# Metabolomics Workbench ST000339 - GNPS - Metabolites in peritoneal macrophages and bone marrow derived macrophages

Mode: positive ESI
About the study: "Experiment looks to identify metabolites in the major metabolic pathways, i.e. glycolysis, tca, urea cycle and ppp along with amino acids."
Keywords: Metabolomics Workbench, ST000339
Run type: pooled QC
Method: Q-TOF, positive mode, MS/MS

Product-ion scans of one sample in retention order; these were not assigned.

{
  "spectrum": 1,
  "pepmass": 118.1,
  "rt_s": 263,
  "mz": [58.1, 42.0, 53.2, 47.6, 108.5, 58.2, 42.5, 57.2, 51.1, 92.5],
  "ab": [1000, 513, 196, 152, 136, 132, 128, 127, 123, 115]
}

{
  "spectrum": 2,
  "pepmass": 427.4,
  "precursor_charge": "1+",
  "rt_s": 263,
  "mz": [185.1, 57.1, 93.1, 71.1, 121.1, 67.1, 95.1, 111.1, 139.1, 43.1],
  "ab": [1000, 794, 477, 440, 436, 412, 273, 260, 257, 218]
}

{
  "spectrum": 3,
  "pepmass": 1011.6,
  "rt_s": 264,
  "mz": [1011.6, 1011.7, 341.8, 43.7, 326.0, 341.9, 268.4, 108.6, 192.8, 540.3],
  "ab": [1000, 140, 78, 47, 44, 44, 41, 41, 39, 39]
}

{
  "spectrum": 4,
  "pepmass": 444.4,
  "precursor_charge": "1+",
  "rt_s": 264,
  "mz": [57.1, 97.1, 185.1, 71.1, 139.1, 209.1, 61.4, 43.1, 284.0, 97.1],
  "ab": [1000, 271, 228, 175, 160, 151, 142, 136, 121, 111]
}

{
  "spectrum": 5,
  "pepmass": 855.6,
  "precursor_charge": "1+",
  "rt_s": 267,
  "mz": [855.6, 184.1, 641.8, 855.4, 134.0, 838.5, 77.3, 668.2, 174.2, 121.8],
  "ab": [1000, 995, 135, 129, 128, 117, 107, 102, 99, 99]
}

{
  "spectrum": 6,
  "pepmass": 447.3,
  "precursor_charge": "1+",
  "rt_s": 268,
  "mz": [149.0, 93.0, 43.1, 253.1, 262.3, 104.7, 143.7, 312.9, 201.1, 43.1],
  "ab": [1000, 346, 322, 313, 169, 154, 134, 130, 130, 110]
}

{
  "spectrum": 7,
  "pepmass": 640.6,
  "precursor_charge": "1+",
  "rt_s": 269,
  "mz": [640.6, 640.5, 133.1, 640.8, 136.1, 370.3, 249.5, 608.6, 466.5, 136.2],
  "ab": [1000, 275, 206, 112, 99, 81, 80, 74, 74, 74]
}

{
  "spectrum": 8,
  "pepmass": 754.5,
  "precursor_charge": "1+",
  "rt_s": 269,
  "mz": [184.1, 86.1, 86.1, 748.9, 707.6, 146.2, 74.3, 146.3, 201.2, 341.6],
  "ab": [1000, 269, 257, 119, 101, 90, 84, 78, 78, 77]
}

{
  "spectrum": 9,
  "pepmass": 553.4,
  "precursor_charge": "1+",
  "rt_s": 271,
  "mz": [313.2, 330.6, 553.4, 168.2, 221.1, 86.0, 263.2, 85.6, 553.5, 325.4],
  "ab": [1000, 282, 129, 89, 80, 76, 62, 59, 59, 57]
}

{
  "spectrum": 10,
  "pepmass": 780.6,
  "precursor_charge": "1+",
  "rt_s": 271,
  "mz": [184.1, 780.5, 780.6, 80.5, 184.2, 47.9, 71.1, 184.2, 96.6, 85.1],
  "ab": [1000, 300, 70, 62, 62, 62, 61, 53, 51, 51]
}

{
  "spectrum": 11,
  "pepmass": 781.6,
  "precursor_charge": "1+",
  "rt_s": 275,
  "mz": [184.1, 781.5, 184.1, 521.3, 781.6, 781.6, 764.2, 614.7, 53.0, 185.1],
  "ab": [1000, 206, 192, 176, 168, 166, 134, 116, 110, 109]
}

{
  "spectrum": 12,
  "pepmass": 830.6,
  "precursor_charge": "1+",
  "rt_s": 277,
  "mz": [184.1, 830.6, 770.5, 184.1, 284.9, 184.3, 440.2, 628.8, 184.1, 110.0],
  "ab": [1000, 206, 144, 130, 118, 66, 52, 50, 50, 47]
}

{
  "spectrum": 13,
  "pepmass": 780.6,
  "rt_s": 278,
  "mz": [184.1, 780.6, 185.1, 440.3, 387.8, 123.3, 459.9, 184.4, 184.2, 603.1],
  "ab": [1000, 374, 162, 88, 83, 81, 62, 51, 44, 42]
}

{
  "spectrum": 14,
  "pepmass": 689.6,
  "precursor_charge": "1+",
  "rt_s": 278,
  "mz": [184.1, 86.1, 328.2, 317.9, 73.7, 184.2, 541.6, 309.5, 91.8, 171.4],
  "ab": [1000, 387, 121, 95, 74, 74, 68, 64, 63, 63]
}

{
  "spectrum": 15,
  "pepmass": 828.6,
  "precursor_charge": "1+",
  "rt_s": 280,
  "mz": [828.5, 645.5, 438.9, 289.8, 309.3, 206.0, 646.5, 351.5, 769.5, 305.2],
  "ab": [1000, 368, 283, 199, 127, 121, 114, 96, 96, 91]
}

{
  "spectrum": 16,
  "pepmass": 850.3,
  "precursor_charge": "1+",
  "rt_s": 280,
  "mz": [281.1, 371.1, 355.1, 221.1, 431.5, 429.1, 445.4, 267.0, 281.1, 124.8],
  "ab": [1000, 686, 584, 478, 340, 251, 218, 180, 154, 135]
}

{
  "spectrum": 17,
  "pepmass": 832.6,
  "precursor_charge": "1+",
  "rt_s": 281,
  "mz": [184.1, 832.6, 590.0, 179.1, 86.1, 466.0, 185.1, 832.8, 185.1, 104.4],
  "ab": [1000, 479, 425, 268, 153, 104, 93, 76, 73, 73]
}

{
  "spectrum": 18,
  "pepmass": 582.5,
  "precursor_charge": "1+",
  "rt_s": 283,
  "mz": [282.3, 300.3, 62.1, 282.4, 301.3, 283.3, 282.4],
  "ab": [1000, 534, 115, 72, 36, 30, 24]
}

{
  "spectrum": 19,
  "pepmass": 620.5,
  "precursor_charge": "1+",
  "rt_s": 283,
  "mz": [620.5, 87.0, 322.9, 274.0, 113.5, 87.3, 329.7, 581.3, 90.1, 109.2],
  "ab": [1000, 197, 133, 116, 76, 72, 70, 66, 63, 61]
}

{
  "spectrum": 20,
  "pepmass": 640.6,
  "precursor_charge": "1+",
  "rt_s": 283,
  "mz": [59.1, 640.6, 282.3, 59.1, 282.3, 138.2, 253.4, 49.7, 401.2, 89.8],
  "ab": [1000, 367, 204, 192, 173, 145, 84, 79, 65, 60]
}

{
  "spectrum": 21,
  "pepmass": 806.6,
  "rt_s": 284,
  "mz": [184.1, 806.6, 209.5, 184.1, 806.6, 793.2, 762.6, 780.2, 184.2, 581.4],
  "ab": [1000, 316, 116, 102, 54, 53, 30, 30, 28, 28]
}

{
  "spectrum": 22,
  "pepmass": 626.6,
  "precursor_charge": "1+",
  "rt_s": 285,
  "mz": [45.0, 300.3, 282.3, 310.3, 564.6, 406.9, 45.1, 428.5, 283.3, 282.1],
  "ab": [1000, 993, 571, 349, 346, 317, 188, 177, 153, 141]
}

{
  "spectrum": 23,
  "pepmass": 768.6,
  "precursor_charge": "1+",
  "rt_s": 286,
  "mz": [184.1, 768.5, 42.6, 103.2, 508.7, 355.7, 492.4, 546.2, 166.0, 225.6],
  "ab": [1000, 342, 286, 169, 132, 128, 113, 106, 104, 98]
}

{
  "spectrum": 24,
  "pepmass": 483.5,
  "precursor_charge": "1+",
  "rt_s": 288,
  "mz": [57.1, 199.2, 44.1, 218.2, 156.1, 217.2, 47.8, 483.4, 183.1, 351.8],
  "ab": [1000, 852, 519, 459, 436, 298, 204, 184, 151, 145]
}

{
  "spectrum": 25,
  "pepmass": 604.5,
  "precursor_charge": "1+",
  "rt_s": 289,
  "mz": [604.5, 236.1, 488.1, 604.8, 124.5, 473.6, 134.4, 563.0, 226.9, 387.9],
  "ab": [1000, 216, 100, 80, 52, 52, 51, 51, 48, 48]
}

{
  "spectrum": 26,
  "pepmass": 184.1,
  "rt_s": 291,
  "mz": [86.1, 99.0, 81.0, 58.1, 45.0, 125.0, 56.0, 42.0, 85.5, 42.0],
  "ab": [1000, 1000, 942, 938, 907, 826, 804, 381, 295, 274]
}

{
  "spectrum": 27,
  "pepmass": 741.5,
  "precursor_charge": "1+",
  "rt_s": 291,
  "mz": [682.5, 163.0, 741.5, 184.1, 684.6, 682.5, 139.4, 55.1, 153.4, 71.4],
  "ab": [1000, 664, 567, 220, 205, 132, 130, 96, 90, 83]
}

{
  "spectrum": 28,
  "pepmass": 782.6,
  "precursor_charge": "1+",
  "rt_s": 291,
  "mz": [184.1, 782.6, 164.6, 356.7, 725.5, 207.7, 610.8, 170.1, 241.6, 666.5],
  "ab": [1000, 150, 101, 90, 62, 57, 45, 42, 40, 37]
}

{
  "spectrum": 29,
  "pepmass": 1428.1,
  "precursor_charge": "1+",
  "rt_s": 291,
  "mz": [725.6, 666.5, 726.6, 542.5, 667.5, 49.4, 237.4, 982.1, 724.3, 49.4],
  "ab": [1000, 411, 236, 162, 121, 108, 100, 90, 86, 83]
}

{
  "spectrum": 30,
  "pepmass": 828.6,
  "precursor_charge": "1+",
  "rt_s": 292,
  "mz": [828.6, 769.5, 645.5, 828.7, 726.6, 72.5, 57.1, 769.3, 793.5, 444.1],
  "ab": [1000, 319, 261, 85, 60, 52, 51, 48, 45, 44]
}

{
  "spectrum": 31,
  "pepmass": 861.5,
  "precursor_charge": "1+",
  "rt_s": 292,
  "mz": [725.6, 666.5, 725.7, 55.1, 431.3, 542.5, 726.6, 48.2, 167.3, 666.6],
  "ab": [1000, 496, 157, 149, 140, 139, 115, 112, 102, 96]
}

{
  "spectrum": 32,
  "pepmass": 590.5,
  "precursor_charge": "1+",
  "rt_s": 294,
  "mz": [590.5, 281.2, 590.6, 71.7, 444.3, 216.9, 69.1, 469.9, 321.0, 97.1],
  "ab": [1000, 756, 215, 163, 137, 108, 91, 91, 91, 90]
}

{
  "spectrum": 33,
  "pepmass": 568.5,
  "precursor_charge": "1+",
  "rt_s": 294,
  "mz": [310.3, 448.9, 311.3, 500.6, 469.3, 87.3, 166.7, 448.1, 113.0, 568.3],
  "ab": [1000, 132, 127, 116, 100, 91, 78, 69, 67, 65]
}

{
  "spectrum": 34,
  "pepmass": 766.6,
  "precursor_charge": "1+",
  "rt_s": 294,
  "mz": [184.1, 766.6, 417.7, 535.3, 275.0, 223.0, 658.3, 428.9, 445.8, 335.7],
  "ab": [1000, 336, 307, 215, 177, 157, 148, 116, 99, 93]
}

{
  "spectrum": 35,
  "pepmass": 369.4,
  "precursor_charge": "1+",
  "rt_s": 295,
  "mz": [55.1, 147.1, 69.1, 81.1, 107.1, 95.1, 105.1, 109.1, 161.1, 67.1],
  "ab": [1000, 943, 862, 859, 714, 598, 562, 529, 437, 396]
}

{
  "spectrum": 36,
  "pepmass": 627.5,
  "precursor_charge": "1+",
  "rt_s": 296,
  "mz": [341.3, 627.5, 57.1, 71.1, 203.2, 81.1, 111.1, 131.1, 121.1, 95.1],
  "ab": [1000, 928, 459, 359, 325, 319, 221, 182, 174, 174]
}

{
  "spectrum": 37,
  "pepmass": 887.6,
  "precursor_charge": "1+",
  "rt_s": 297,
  "mz": [627.5, 341.3, 269.2, 628.5, 343.3, 83.1, 627.7, 187.1, 395.3, 287.2],
  "ab": [1000, 297, 106, 94, 68, 35, 34, 34, 33, 32]
}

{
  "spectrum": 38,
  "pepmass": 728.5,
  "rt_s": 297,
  "mz": [728.5, 669.4, 147.0, 545.5, 184.1, 86.1, 109.1, 330.9, 211.2, 669.5],
  "ab": [1000, 494, 486, 394, 364, 323, 274, 271, 167, 155]
}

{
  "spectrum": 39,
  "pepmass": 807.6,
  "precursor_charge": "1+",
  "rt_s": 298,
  "mz": [184.1, 807.6, 185.1, 79.8, 184.3, 359.0, 190.4, 351.7],
  "ab": [1000, 275, 105, 26, 26, 25, 24, 23]
}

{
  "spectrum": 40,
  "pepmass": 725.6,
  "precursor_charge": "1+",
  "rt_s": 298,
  "mz": [666.5, 725.6, 542.5, 104.1, 147.0, 86.1, 89.1, 452.3, 543.5, 473.4],
  "ab": [1000, 568, 368, 109, 100, 97, 84, 68, 57, 51]
}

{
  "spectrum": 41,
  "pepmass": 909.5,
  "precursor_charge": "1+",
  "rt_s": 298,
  "mz": [909.5, 283.0, 649.5, 627.5, 650.5, 117.4, 123.1, 902.3, 79.9, 909.8],
  "ab": [1000, 447, 169, 107, 49, 38, 36, 35, 29, 28]
}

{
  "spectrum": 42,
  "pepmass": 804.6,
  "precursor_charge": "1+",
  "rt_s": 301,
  "mz": [804.5, 745.5, 621.5, 86.1, 147.0, 746.5, 622.5, 804.8, 89.1, 745.7],
  "ab": [1000, 456, 410, 152, 125, 70, 34, 29, 21, 19]
}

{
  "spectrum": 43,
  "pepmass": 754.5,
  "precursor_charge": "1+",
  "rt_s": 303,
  "mz": [695.5, 754.5, 571.5, 147.0, 86.1, 184.1, 549.5, 754.7, 695.6, 573.7],
  "ab": [1000, 951, 366, 339, 333, 239, 196, 153, 151, 145]
}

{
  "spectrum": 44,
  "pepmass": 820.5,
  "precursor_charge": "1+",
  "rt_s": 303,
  "mz": [820.5, 761.4, 163.0, 762.4, 91.9, 163.0, 184.1, 335.2, 189.0, 769.6],
  "ab": [1000, 515, 363, 212, 149, 145, 128, 110, 95, 85]
}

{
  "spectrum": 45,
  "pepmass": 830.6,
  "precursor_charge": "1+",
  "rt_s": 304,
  "mz": [830.6, 771.5, 647.5, 86.1, 830.7, 147.0, 103.9, 574.3, 772.5, 654.3],
  "ab": [1000, 280, 268, 100, 92, 88, 48, 44, 39, 38]
}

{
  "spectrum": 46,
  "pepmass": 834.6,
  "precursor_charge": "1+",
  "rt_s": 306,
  "mz": [184.1, 834.6, 208.0, 649.5, 627.5, 208.0, 408.3, 95.1, 826.5, 834.8],
  "ab": [1000, 268, 131, 102, 47, 37, 35, 33, 31, 29]
}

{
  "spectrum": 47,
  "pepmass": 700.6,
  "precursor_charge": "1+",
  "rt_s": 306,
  "mz": [264.3, 682.6, 520.5, 502.5, 135.1, 503.5, 502.5, 336.1, 520.6, 257.3],
  "ab": [1000, 296, 239, 123, 121, 84, 67, 62, 47, 46]
}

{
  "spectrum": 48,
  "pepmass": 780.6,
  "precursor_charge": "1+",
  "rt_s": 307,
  "mz": [780.6, 721.5, 597.5, 147.0, 184.1, 598.5, 575.5, 780.7, 722.5, 86.1],
  "ab": [1000, 439, 342, 248, 127, 57, 54, 44, 28, 20]
}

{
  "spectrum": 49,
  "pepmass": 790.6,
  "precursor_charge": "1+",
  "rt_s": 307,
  "mz": [184.1, 649.5, 790.6, 657.8, 605.5, 183.1, 650.5, 86.1, 133.1, 462.5],
  "ab": [1000, 471, 439, 363, 148, 144, 142, 92, 86, 84]
}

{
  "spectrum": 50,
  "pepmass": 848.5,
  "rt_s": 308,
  "mz": [780.5, 721.5, 597.5, 780.7, 781.5, 71.1, 465.2, 848.5, 426.3, 780.8],
  "ab": [1000, 115, 103, 99, 70, 63, 46, 41, 32, 30]
}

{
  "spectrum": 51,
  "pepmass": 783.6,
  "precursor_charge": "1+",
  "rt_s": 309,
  "mz": [184.1, 783.6, 185.1, 309.7, 184.2, 86.1],
  "ab": [1000, 177, 107, 32, 31, 30]
}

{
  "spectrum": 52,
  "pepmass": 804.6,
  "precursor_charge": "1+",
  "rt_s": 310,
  "mz": [804.6, 804.3, 621.5, 745.5, 147.0, 86.1, 614.2, 599.5, 392.2, 132.0],
  "ab": [1000, 807, 670, 403, 316, 250, 184, 181, 161, 158]
}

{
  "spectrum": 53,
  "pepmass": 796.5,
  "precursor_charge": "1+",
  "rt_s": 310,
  "mz": [796.5, 737.5, 163.0, 796.6, 149.6, 548.7, 381.7, 238.4, 60.4, 791.5],
  "ab": [1000, 870, 374, 373, 330, 320, 284, 264, 233, 222]
}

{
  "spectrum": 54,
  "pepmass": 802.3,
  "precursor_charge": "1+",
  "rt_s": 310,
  "mz": [802.3, 172.1, 465.0, 802.6, 398.2, 802.4, 116.0, 401.0, 57.1, 535.3],
  "ab": [1000, 596, 333, 261, 255, 229, 203, 163, 162, 161]
}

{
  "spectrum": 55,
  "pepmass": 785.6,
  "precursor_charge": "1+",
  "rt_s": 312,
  "mz": [184.1, 785.6, 185.1, 186.1],
  "ab": [1000, 357, 146, 28]
}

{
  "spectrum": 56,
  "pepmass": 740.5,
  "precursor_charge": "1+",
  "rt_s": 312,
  "mz": [599.5, 313.3, 740.6, 85.1, 269.2, 44.1, 309.3, 600.5, 203.2, 145.1],
  "ab": [1000, 362, 116, 108, 93, 91, 86, 74, 59, 59]
}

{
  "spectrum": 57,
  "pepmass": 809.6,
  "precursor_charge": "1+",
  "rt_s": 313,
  "mz": [184.1, 809.6, 185.1, 208.0, 184.2, 70.9, 434.7, 184.2, 749.5, 548.3],
  "ab": [1000, 316, 105, 49, 37, 36, 31, 31, 30, 28]
}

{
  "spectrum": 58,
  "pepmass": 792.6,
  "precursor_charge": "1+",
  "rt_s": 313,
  "mz": [184.1, 792.6, 86.1, 233.2, 184.2, 253.2, 185.1, 184.2],
  "ab": [1000, 332, 103, 36, 36, 34, 31, 25]
}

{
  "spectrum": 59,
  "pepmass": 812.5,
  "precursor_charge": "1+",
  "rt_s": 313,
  "mz": [627.5, 341.3, 508.3, 155.0, 269.2, 507.7, 91.1, 184.1, 87.1, 404.8],
  "ab": [1000, 153, 123, 87, 86, 82, 71, 69, 64, 54]
}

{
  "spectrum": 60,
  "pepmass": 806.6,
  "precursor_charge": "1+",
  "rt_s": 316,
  "mz": [806.6, 184.1, 623.5, 747.5, 86.1, 147.0, 806.8, 806.7, 72.2, 111.1],
  "ab": [1000, 283, 257, 239, 181, 89, 84, 84, 64, 64]
}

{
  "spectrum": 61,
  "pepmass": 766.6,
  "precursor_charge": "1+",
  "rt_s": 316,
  "mz": [184.1, 766.6, 625.5, 339.3, 86.1, 184.2],
  "ab": [1000, 196, 175, 53, 41, 22]
}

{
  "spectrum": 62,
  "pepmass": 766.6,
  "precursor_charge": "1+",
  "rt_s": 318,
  "mz": [184.1, 766.6, 625.5, 184.2, 184.2, 185.1],
  "ab": [1000, 254, 142, 39, 34, 26]
}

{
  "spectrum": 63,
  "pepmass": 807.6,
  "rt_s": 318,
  "mz": [807.6, 748.5, 624.5, 184.1, 147.0, 268.9, 364.3, 807.7, 86.1, 807.8],
  "ab": [1000, 429, 374, 229, 172, 147, 100, 72, 69, 67]
}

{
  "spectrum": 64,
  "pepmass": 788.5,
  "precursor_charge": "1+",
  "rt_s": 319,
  "mz": [788.6, 729.5, 603.5, 186.1, 147.0, 605.5, 604.5, 732.1, 730.5, 157.1],
  "ab": [1000, 713, 641, 125, 97, 96, 80, 56, 52, 51]
}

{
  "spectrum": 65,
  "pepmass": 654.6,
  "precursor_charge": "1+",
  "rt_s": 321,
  "mz": [45.0, 328.3, 310.3, 311.3, 62.1, 592.6, 283.3, 133.1, 328.4, 310.4],
  "ab": [1000, 532, 310, 108, 105, 90, 84, 78, 78, 78]
}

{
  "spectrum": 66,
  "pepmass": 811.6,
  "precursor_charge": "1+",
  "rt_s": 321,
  "mz": [184.1, 811.6, 185.1, 626.5, 184.1, 208.0, 184.2, 185.2, 86.1, 87.1],
  "ab": [1000, 255, 101, 66, 59, 38, 34, 29, 28, 27]
}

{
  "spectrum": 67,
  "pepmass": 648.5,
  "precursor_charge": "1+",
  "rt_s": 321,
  "mz": [648.5, 208.3, 163.7, 41.5, 140.4, 229.1, 181.8, 289.2, 180.2, 400.0],
  "ab": [1000, 108, 105, 90, 88, 78, 75, 75, 74, 74]
}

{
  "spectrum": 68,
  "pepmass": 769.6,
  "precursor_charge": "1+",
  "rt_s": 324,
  "mz": [184.1, 769.6, 185.1, 185.1, 86.1, 769.7],
  "ab": [1000, 199, 134, 30, 24, 22]
}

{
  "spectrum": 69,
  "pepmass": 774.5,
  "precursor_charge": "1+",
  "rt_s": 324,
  "mz": [385.3, 390.3, 386.3, 633.5, 160.1, 91.1, 147.1, 57.1, 591.5, 185.1],
  "ab": [1000, 356, 225, 166, 157, 132, 110, 110, 89, 86]
}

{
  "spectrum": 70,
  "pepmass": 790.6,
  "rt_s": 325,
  "mz": [731.5, 790.6, 86.1, 71.1, 57.1, 585.5, 607.5, 790.7, 731.7, 147.0],
  "ab": [1000, 846, 145, 81, 70, 66, 63, 58, 49, 48]
}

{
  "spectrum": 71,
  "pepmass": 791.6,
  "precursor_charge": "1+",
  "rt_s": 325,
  "mz": [791.6, 732.5, 731.5, 608.5, 147.0, 71.1, 57.0, 791.8, 401.2, 267.7],
  "ab": [1000, 779, 138, 127, 125, 93, 86, 50, 43, 41]
}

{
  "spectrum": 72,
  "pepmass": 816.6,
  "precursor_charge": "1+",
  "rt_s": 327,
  "mz": [816.6, 757.5, 86.1, 633.5, 757.6, 69.1, 611.5, 57.0, 779.2, 631.6],
  "ab": [1000, 512, 155, 76, 62, 56, 54, 50, 43, 43]
}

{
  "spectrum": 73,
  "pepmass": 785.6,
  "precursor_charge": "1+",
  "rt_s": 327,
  "mz": [184.1, 185.1, 785.6, 602.5, 785.6, 283.3, 125.0, 124.1, 495.1, 59.1],
  "ab": [1000, 182, 160, 87, 84, 80, 66, 61, 50, 50]
}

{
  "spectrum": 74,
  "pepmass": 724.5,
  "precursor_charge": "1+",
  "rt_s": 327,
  "mz": [361.3, 364.3, 67.1, 203.2, 362.3, 266.3, 69.1, 583.5, 91.1, 107.1],
  "ab": [1000, 343, 123, 109, 66, 65, 58, 48, 43, 42]
}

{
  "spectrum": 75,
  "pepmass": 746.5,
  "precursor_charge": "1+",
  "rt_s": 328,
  "mz": [746.5, 703.5, 184.1, 164.0, 463.2, 121.0, 605.5, 704.5, 746.6, 703.6],
  "ab": [1000, 867, 636, 401, 306, 265, 194, 178, 128, 118]
}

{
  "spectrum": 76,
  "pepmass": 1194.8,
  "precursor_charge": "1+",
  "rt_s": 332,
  "mz": [1194.8, 841.4, 729.3, 785.4, 619.3, 897.5, 675.4, 731.4, 953.5, 563.2],
  "ab": [1000, 293, 272, 183, 139, 113, 108, 105, 87, 77]
}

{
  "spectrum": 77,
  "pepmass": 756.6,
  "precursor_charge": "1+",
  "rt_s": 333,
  "mz": [756.5, 697.5, 573.5, 147.0, 71.1, 109.1, 551.5, 697.6, 57.1, 698.5],
  "ab": [1000, 628, 392, 288, 103, 94, 67, 47, 41, 39]
}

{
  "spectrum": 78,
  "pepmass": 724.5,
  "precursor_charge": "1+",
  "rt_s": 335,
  "mz": [361.3, 364.3, 81.1, 97.1, 44.0, 583.5, 362.3, 95.1, 129.1, 93.1],
  "ab": [1000, 344, 162, 162, 141, 131, 131, 127, 121, 111]
}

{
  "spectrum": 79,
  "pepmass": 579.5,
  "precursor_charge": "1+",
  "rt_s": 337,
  "mz": [579.5, 71.1, 95.1, 97.1, 57.1, 109.1, 85.1, 67.1, 43.1, 83.1],
  "ab": [1000, 339, 317, 288, 209, 170, 136, 129, 84, 63]
}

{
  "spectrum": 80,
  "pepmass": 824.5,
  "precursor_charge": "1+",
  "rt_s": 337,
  "mz": [756.6, 573.5, 697.5, 147.0, 184.1, 86.1, 756.7, 551.5, 824.5, 757.5],
  "ab": [1000, 190, 149, 78, 64, 53, 47, 46, 45, 38]
}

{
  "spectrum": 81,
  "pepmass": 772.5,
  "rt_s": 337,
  "mz": [184.1, 772.5, 772.6, 713.4, 195.0, 729.5, 125.0, 489.2, 146.0, 479.9],
  "ab": [1000, 316, 238, 178, 171, 161, 159, 151, 126, 123]
}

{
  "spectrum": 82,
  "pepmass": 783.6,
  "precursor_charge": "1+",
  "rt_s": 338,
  "mz": [783.6, 724.5, 147.0, 86.1, 184.1, 600.5, 599.5, 79.8, 578.5, 723.5],
  "ab": [1000, 390, 227, 167, 162, 157, 87, 73, 62, 60]
}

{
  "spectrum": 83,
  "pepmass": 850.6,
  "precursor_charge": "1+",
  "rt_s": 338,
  "mz": [782.6, 723.5, 783.6, 599.5, 310.4, 784.5, 782.8, 420.4, 785.9, 244.7],
  "ab": [1000, 196, 135, 129, 108, 49, 48, 47, 47, 42]
}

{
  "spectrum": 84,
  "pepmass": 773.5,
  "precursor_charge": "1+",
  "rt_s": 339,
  "mz": [195.0, 773.5, 195.0, 580.5, 629.7, 86.1, 504.3, 579.5, 163.0, 579.6],
  "ab": [1000, 629, 154, 130, 113, 109, 95, 74, 62, 48]
}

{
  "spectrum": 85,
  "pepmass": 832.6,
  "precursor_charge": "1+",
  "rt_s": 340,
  "mz": [832.6, 649.5, 773.5, 86.1, 832.8, 147.0, 773.6, 774.5, 832.9, 775.5],
  "ab": [1000, 311, 289, 65, 43, 34, 31, 28, 25, 23]
}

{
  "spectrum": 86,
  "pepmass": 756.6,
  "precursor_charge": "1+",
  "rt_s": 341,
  "mz": [756.6, 697.5, 86.1, 573.5, 147.0, 95.1, 700.9, 147.0, 148.0, 698.5],
  "ab": [1000, 192, 153, 130, 121, 63, 57, 55, 52, 49]
}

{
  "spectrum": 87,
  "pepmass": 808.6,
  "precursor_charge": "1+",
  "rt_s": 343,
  "mz": [808.6, 749.5, 86.1, 184.1, 625.5, 783.6, 603.5, 723.5, 147.0, 649.5],
  "ab": [1000, 386, 235, 190, 173, 125, 62, 51, 49, 49]
}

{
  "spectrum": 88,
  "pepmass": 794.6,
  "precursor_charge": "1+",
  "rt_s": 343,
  "mz": [184.1, 653.5, 794.6, 794.7, 652.5, 773.5, 573.5, 235.0, 86.1, 239.2],
  "ab": [1000, 322, 242, 84, 83, 64, 52, 50, 50, 47]
}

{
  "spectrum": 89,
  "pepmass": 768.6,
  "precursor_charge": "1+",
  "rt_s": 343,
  "mz": [184.1, 627.5, 579.5, 362.3, 768.6, 159.1, 627.6, 204.8, 472.3, 123.1],
  "ab": [1000, 388, 253, 72, 71, 68, 63, 56, 54, 48]
}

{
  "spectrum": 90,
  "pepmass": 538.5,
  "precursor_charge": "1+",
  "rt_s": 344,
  "mz": [264.3, 282.3, 252.3, 121.1, 265.3, 503.3, 256.3, 109.1, 60.1, 80.4],
  "ab": [1000, 219, 217, 95, 72, 71, 59, 47, 41, 38]
}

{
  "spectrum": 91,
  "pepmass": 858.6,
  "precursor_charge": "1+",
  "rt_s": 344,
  "mz": [858.6, 799.5, 147.0, 63.3, 675.5, 225.4, 676.5, 91.0, 653.6, 858.8],
  "ab": [1000, 466, 346, 282, 229, 111, 92, 89, 69, 60]
}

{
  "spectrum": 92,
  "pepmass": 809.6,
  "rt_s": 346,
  "mz": [184.1, 809.6, 750.5, 147.0, 184.2, 626.5, 749.5, 104.1],
  "ab": [1000, 205, 73, 44, 24, 24, 22, 21]
}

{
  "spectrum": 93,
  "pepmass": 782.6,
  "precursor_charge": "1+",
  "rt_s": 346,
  "mz": [184.1, 782.6, 147.0, 723.5, 86.1, 599.5, 710.2, 184.2, 224.2, 184.2],
  "ab": [1000, 897, 397, 221, 214, 160, 109, 65, 61, 58]
}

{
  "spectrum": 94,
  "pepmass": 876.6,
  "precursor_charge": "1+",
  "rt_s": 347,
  "mz": [808.6, 749.5, 876.6, 657.7, 809.6, 750.6, 58.6, 147.0, 625.5, 787.4],
  "ab": [1000, 246, 184, 148, 133, 82, 67, 67, 56, 53]
}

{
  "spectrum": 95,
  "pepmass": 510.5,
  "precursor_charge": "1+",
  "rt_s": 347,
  "mz": [282.3, 254.2, 310.3, 62.1, 300.3, 55.1, 272.3, 57.1, 226.2, 44.1],
  "ab": [1000, 868, 468, 401, 261, 228, 215, 187, 137, 126]
}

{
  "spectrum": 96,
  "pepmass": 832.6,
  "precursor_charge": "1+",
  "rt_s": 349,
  "mz": [832.6, 773.5, 649.5, 147.0, 774.5, 647.5, 677.4, 325.3, 406.0, 86.1],
  "ab": [1000, 259, 227, 75, 58, 50, 40, 38, 38, 38]
}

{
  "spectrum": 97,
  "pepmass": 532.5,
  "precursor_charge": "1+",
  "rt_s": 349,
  "mz": [532.5, 123.2, 60.1, 229.1, 532.7, 181.1, 87.5, 112.3, 226.2, 57.1],
  "ab": [1000, 169, 142, 81, 54, 52, 48, 39, 35, 34]
}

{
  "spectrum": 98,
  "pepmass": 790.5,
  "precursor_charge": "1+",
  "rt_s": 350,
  "mz": [790.5, 649.5, 605.5, 164.0, 186.1, 747.5, 45.0, 184.1, 747.5, 185.1],
  "ab": [1000, 549, 456, 242, 149, 149, 110, 97, 93, 92]
}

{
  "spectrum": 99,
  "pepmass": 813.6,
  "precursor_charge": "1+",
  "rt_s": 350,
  "mz": [184.1, 813.6, 185.1, 342.3, 71.1, 591.2, 444.3, 264.3, 813.9, 67.1],
  "ab": [1000, 472, 102, 63, 42, 40, 38, 34, 29, 26]
}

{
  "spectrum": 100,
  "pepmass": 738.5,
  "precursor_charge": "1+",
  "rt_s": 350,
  "mz": [378.3, 361.3, 67.1, 44.0, 597.5, 74.5, 77.3, 213.2, 452.4, 467.2],
  "ab": [1000, 937, 634, 468, 381, 357, 334, 298, 246, 209]
}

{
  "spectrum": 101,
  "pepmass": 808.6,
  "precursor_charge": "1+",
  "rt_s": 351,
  "mz": [808.6, 749.5, 625.5, 147.0, 86.1, 603.5, 254.2, 469.3, 808.8, 111.1],
  "ab": [1000, 243, 141, 138, 87, 58, 49, 49, 49, 37]
}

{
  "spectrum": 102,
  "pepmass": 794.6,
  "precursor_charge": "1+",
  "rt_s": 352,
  "mz": [653.5, 184.1, 794.6, 654.6, 184.1, 655.3, 748.6, 91.1, 95.3, 653.7],
  "ab": [1000, 521, 295, 116, 56, 54, 51, 50, 47, 47]
}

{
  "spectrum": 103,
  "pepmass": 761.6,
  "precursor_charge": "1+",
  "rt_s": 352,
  "mz": [184.1, 761.6, 185.1, 184.1, 707.1, 761.4, 43.8, 468.5, 88.8, 514.2],
  "ab": [1000, 254, 186, 121, 80, 69, 59, 48, 46, 44]
}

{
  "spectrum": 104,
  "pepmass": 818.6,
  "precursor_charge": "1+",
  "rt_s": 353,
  "mz": [818.6, 759.5, 99.1, 71.1, 184.1, 635.5, 760.6, 452.1, 85.1, 269.1],
  "ab": [1000, 621, 245, 111, 108, 87, 84, 83, 82, 62]
}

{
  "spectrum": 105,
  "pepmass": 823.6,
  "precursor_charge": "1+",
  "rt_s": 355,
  "mz": [184.1, 823.6, 185.1, 109.7, 410.1, 49.1, 89.0, 265.7, 513.6, 83.1],
  "ab": [1000, 437, 191, 187, 185, 161, 119, 85, 75, 70]
}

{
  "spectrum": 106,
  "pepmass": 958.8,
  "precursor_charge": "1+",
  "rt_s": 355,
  "mz": [958.7, 307.3, 309.3, 782.0, 91.9, 235.9, 309.3, 309.9, 583.1, 589.5],
  "ab": [1000, 458, 323, 263, 212, 208, 203, 148, 143, 142]
}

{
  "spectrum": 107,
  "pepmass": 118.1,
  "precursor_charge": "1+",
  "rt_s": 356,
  "mz": [58.1, 58.1, 76.2, 42.0, 59.1, 41.6, 44.0, 52.3, 86.9, 49.7],
  "ab": [1000, 330, 200, 173, 164, 128, 108, 107, 107, 106]
}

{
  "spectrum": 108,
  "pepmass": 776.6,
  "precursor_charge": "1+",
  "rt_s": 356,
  "mz": [385.3, 392.3, 385.3, 184.1, 95.1, 635.5, 776.6, 185.1, 533.8, 189.1],
  "ab": [1000, 300, 107, 102, 82, 72, 68, 62, 47, 46]
}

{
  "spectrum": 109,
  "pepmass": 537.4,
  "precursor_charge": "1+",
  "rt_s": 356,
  "mz": [537.4, 282.3, 281.3, 299.3, 44.0, 271.3, 310.3, 537.6, 339.1, 537.7],
  "ab": [1000, 600, 283, 182, 153, 132, 91, 62, 58, 50]
}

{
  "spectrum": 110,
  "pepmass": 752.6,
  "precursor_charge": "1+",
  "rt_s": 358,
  "mz": [389.3, 364.3, 611.5, 279.3, 69.1, 389.4, 121.1, 81.1, 390.6, 125.1],
  "ab": [1000, 513, 276, 136, 119, 74, 74, 54, 50, 45]
}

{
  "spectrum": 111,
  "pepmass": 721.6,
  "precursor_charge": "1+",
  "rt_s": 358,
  "mz": [184.1, 721.6, 185.1, 86.1, 284.3, 184.2, 105.1],
  "ab": [1000, 194, 171, 44, 26, 23, 23]
}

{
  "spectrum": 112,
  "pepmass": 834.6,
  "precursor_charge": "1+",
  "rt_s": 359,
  "mz": [834.6, 651.5, 775.5, 86.1, 147.0, 811.1, 776.5, 834.8, 775.7, 680.1],
  "ab": [1000, 386, 380, 181, 163, 102, 73, 72, 47, 40]
}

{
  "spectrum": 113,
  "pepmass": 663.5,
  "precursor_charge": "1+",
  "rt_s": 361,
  "mz": [551.3, 495.3, 607.4, 663.5, 439.2, 608.4, 607.5, 383.2, 552.3, 551.5],
  "ab": [1000, 736, 735, 321, 217, 63, 43, 38, 37, 28]
}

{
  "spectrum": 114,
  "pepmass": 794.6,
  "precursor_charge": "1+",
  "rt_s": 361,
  "mz": [184.1, 794.6, 86.1, 794.7, 763.5, 495.3, 430.1, 112.0, 64.8, 754.6],
  "ab": [1000, 319, 107, 106, 76, 69, 58, 54, 46, 39]
}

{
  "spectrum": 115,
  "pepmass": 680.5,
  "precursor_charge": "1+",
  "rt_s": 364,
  "mz": [607.4, 663.5, 551.3, 495.3, 439.2, 551.5, 247.8, 495.2, 608.4, 664.5],
  "ab": [1000, 471, 400, 237, 78, 78, 61, 60, 48, 41]
}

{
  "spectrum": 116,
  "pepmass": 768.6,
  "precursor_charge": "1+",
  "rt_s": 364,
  "mz": [768.6, 709.5, 184.1, 133.1, 86.1, 647.5, 627.5, 85.1, 97.1, 101.0],
  "ab": [1000, 874, 233, 157, 132, 118, 96, 74, 74, 67]
}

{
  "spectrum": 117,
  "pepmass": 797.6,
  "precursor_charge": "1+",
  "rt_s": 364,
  "mz": [184.1, 797.6, 185.1, 104.1, 125.0, 797.8, 184.2],
  "ab": [1000, 348, 107, 63, 53, 33, 26]
}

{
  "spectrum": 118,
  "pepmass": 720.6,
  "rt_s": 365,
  "mz": [184.1, 59.1, 720.6, 185.1, 184.2, 720.7, 607.4, 59.1, 186.1, 86.1],
  "ab": [1000, 455, 110, 48, 32, 29, 24, 22, 21, 21]
}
